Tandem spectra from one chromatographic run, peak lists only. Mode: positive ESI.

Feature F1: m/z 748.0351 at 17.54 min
big peaks: 693.9794	675.9688	581.9681	327.9825
mid-size peaks: 748.0343	635.9638	592.0360	493.7559	451.9443	123.9699

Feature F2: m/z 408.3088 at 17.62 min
big peaks: 206.1481	204.0419	178.1182	143.0329	81.0156
mid-size peaks: 178.1866	94.0254

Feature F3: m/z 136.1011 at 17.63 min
big peaks: 119.0309
mid-size peaks: 119.1053

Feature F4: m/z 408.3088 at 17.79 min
big peaks: 266.1709	250.1839	192.1290	108.0378	94.0223	81.0194
mid-size peaks: 178.1123	108.0978

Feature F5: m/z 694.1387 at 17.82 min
big peaks: 694.1428	600.0876	506.0497
mid-size peaks: 507.0588	274.9962

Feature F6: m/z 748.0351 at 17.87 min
big peaks: 693.9789
mid-size peaks: 675.9688	561.9581	431.9453	411.9318	297.9251	269.9356	116.8843	95.0064
small peaks: 319.9250

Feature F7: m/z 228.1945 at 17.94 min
big peaks: 109.1043	95.0818	83.0865
mid-size peaks: 111.1095	95.1285

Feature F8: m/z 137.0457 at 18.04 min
big peaks: 137.0443
mid-size peaks: 110.0326

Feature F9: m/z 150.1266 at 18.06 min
big peaks: 150.1245	135.1078
mid-size peaks: 132.0955
small peaks: 135.1784

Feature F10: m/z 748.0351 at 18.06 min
big peaks: 693.9933	581.9738	431.9400	225.9310	181.0049
mid-size peaks: 675.9833	655.9384	521.9503	503.9957	439.9953

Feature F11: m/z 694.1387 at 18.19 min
big peaks: 600.1525	600.0867	506.0628
mid-size peaks: 694.1451	121.0515
small peaks: 507.2863	430.0335	368.0045

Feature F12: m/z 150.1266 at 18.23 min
big peaks: 150.1254
mid-size peaks: 132.0987	93.0612
small peaks: 127.7756

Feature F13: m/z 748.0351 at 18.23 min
big peaks: 693.9823	675.9800	543.8997	199.1436	175.9890
mid-size peaks: 748.0292	340.9281	186.0270	174.9586	150.9280

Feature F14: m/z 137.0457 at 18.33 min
big peaks: 137.0494
mid-size peaks: 94.0427

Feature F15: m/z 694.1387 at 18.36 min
big peaks: 600.0938	506.0534	214.0501	71.0828
mid-size peaks: 681.9214	601.0776	412.9955	319.9694	293.0208
small peaks: 545.7180

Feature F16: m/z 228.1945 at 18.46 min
big peaks: 109.1030	93.0671
mid-size peaks: 175.1477	55.0511

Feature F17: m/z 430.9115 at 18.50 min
big peaks: 87.0473	64.9798
mid-size peaks: 253.1607	253.0492	116.1351

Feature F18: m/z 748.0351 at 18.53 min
big peaks: 693.9868	616.0189	513.9721	441.9814	163.9370
mid-size peaks: 748.0297	730.4454	675.9791	429.9437	317.9235

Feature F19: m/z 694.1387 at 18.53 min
big peaks: 694.1349	600.0960
mid-size peaks: 618.0993	507.0508	506.0415
small peaks: 387.0233	380.2104

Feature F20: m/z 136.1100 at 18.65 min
big peaks: 136.1085
mid-size peaks: 119.0703

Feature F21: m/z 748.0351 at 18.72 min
big peaks: 694.0031	345.1497	226.9163	161.0301	92.0271
mid-size peaks: 748.0267	561.9575	369.3847	366.0400	248.9169

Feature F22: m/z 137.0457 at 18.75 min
big peaks: 137.0426
mid-size peaks: 92.0189

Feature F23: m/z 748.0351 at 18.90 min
big peaks: 693.9868	655.9807	444.9785	226.9988	138.9103
mid-size peaks: 675.9914	589.3094	561.9999	493.9979
small peaks: 327.8575

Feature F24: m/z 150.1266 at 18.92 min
big peaks: 150.1245	121.0840
mid-size peaks: 135.1032
small peaks: 135.1747	53.9428

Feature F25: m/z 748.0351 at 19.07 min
big peaks: 693.9949	675.9691	583.9569	399.0279
mid-size peaks: 339.9249	329.4091
small peaks: 571.0282	317.9223	248.0163

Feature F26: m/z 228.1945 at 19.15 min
big peaks: 176.1452	175.1496	67.0540
mid-size peaks: 126.0686	119.0858	95.0794	55.0531
small peaks: 95.1042

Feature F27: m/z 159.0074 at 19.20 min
big peaks: 64.9786
mid-size peaks: 54.0824
small peaks: 65.0407

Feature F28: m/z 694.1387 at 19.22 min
big peaks: 694.1404	600.1039	506.0504	430.0380
mid-size peaks: 631.4498	601.6773	507.0530	491.5670	318.9314
small peaks: 291.8015

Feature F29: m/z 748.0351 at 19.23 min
big peaks: 748.0369	693.9843	675.9845	470.9481	328.9682	55.0543
mid-size peaks: 702.4289	688.3879	479.9963	175.9841

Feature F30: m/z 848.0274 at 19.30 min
big peaks: 807.9846	675.9636
mid-size peaks: 655.9700	563.9490	543.9365	243.0276	170.9840
small peaks: 486.3640	332.9823	292.1278

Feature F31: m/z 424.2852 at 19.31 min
big peaks: 85.0980	64.9783	57.0720
mid-size peaks: 65.0257
small peaks: 221.9364	159.0319	99.8886

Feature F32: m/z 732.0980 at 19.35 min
big peaks: 715.9079	713.4289	686.3198	686.2626	552.2734

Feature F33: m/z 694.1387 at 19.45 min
big peaks: 694.1383	600.1030	506.0512
mid-size peaks: 524.0576	369.0428	335.9714
small peaks: 285.9586

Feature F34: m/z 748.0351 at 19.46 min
big peaks: 705.9644	693.9825	676.9548	449.9390	365.2649	127.9816
mid-size peaks: 569.6718	461.7578	212.9022
small peaks: 553.5353

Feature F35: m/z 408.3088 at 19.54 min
big peaks: 266.2194	195.1120	85.1058	81.0162

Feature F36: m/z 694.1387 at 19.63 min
big peaks: 694.1433	600.1050	506.0580	214.0422
mid-size peaks: 507.0474	435.9713	287.0672
small peaks: 581.9291	430.0349

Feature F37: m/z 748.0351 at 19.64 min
big peaks: 748.0323	693.9827	675.9582	655.9601	449.9470
mid-size peaks: 656.1230	526.0865	523.9511	225.9271
small peaks: 357.9539

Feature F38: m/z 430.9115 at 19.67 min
big peaks: 158.9625	64.9764
mid-size peaks: 173.1302

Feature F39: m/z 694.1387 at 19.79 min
big peaks: 600.0950	506.0485
mid-size peaks: 430.0237	166.0551
small peaks: 572.0228	506.1407	368.0318	244.1257

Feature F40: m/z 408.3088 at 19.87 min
big peaks: 250.1735	89.0622	81.0202
mid-size peaks: 103.0368
small peaks: 142.1578

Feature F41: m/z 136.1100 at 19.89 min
big peaks: 136.1117
mid-size peaks: 120.0766
small peaks: 94.0377

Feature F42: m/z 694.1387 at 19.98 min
big peaks: 600.0936	507.0606	506.0519
mid-size peaks: 524.0591
small peaks: 521.6613	221.8591

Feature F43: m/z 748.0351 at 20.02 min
big peaks: 693.9789	675.9752	583.9836	225.9168
mid-size peaks: 592.0157	563.9511	327.9836	325.9817	248.9086	123.9451

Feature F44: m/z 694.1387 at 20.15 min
big peaks: 694.1375	600.1005	506.0524	122.0137
mid-size peaks: 489.0253	412.0081	211.0446
small peaks: 508.6949

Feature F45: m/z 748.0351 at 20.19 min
big peaks: 748.0397	693.9943	521.9566
mid-size peaks: 561.9498	483.2604	481.3860	449.9366	414.2165
small peaks: 694.9609	205.1572

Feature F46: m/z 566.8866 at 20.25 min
big peaks: 159.0098	158.9688	135.1118	64.9799
mid-size peaks: 238.0935

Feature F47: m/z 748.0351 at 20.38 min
big peaks: 748.0362	693.9927	675.9771	581.9442	562.0416	439.9940	304.9088	225.9293	107.9589	89.0523

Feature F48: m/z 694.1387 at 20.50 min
big peaks: 600.1201	506.0529
mid-size peaks: 601.0776	412.0115	351.0434	275.0191
small peaks: 506.1846	366.0190

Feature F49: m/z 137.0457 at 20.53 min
big peaks: 137.0470	122.0847

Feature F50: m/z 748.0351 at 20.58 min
big peaks: 693.9897	561.9508
mid-size peaks: 729.5300	562.0373
small peaks: 694.1835	591.3693	591.2878	208.9336	155.9721

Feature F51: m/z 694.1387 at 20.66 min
big peaks: 694.1293	600.0974	506.0561

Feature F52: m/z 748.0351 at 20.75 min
big peaks: 748.0273	693.9796	675.9703	461.9982	415.9279	317.9370
mid-size peaks: 655.9651	635.9701	561.9860	154.9923

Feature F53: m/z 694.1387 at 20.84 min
big peaks: 600.1002	506.0556	493.2694	341.2733
mid-size peaks: 374.8708	350.0550
small peaks: 507.6050

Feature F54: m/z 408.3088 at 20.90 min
big peaks: 250.1737	95.0323	81.0163
mid-size peaks: 267.1676

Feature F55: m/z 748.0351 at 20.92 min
big peaks: 693.9805	675.9647	388.9694	299.9262
mid-size peaks: 655.9786	561.9537	521.9275	452.9613	449.9444	55.0579

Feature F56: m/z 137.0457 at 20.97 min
big peaks: 137.0430
mid-size peaks: 122.0945
small peaks: 121.0857

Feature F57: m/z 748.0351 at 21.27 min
big peaks: 748.0330	693.9810	543.9518	429.9546	409.9417	175.9879
mid-size peaks: 314.9796	176.9708	161.0281
small peaks: 694.3030

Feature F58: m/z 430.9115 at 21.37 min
big peaks: 158.9603	122.0524	64.9766

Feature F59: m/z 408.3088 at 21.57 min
big peaks: 250.1732	94.0294
mid-size peaks: 108.8851

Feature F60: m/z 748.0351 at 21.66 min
big peaks: 748.0272	693.9869	676.9523	675.9809	615.9881	462.9760	449.9307	299.9214	247.9259	152.9999

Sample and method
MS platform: 6530A Q-TOF LC/MS
Preparation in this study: Standards analysed by LC-MS/MS on an Agilent 6530A Q-TOF with collision energies of 10, 20 and 30 eV.
Material: schizokinen (precursor m/z 421)
Run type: standard
Title: Schizokinen and its analogues - MS2 - molecular networking
Repository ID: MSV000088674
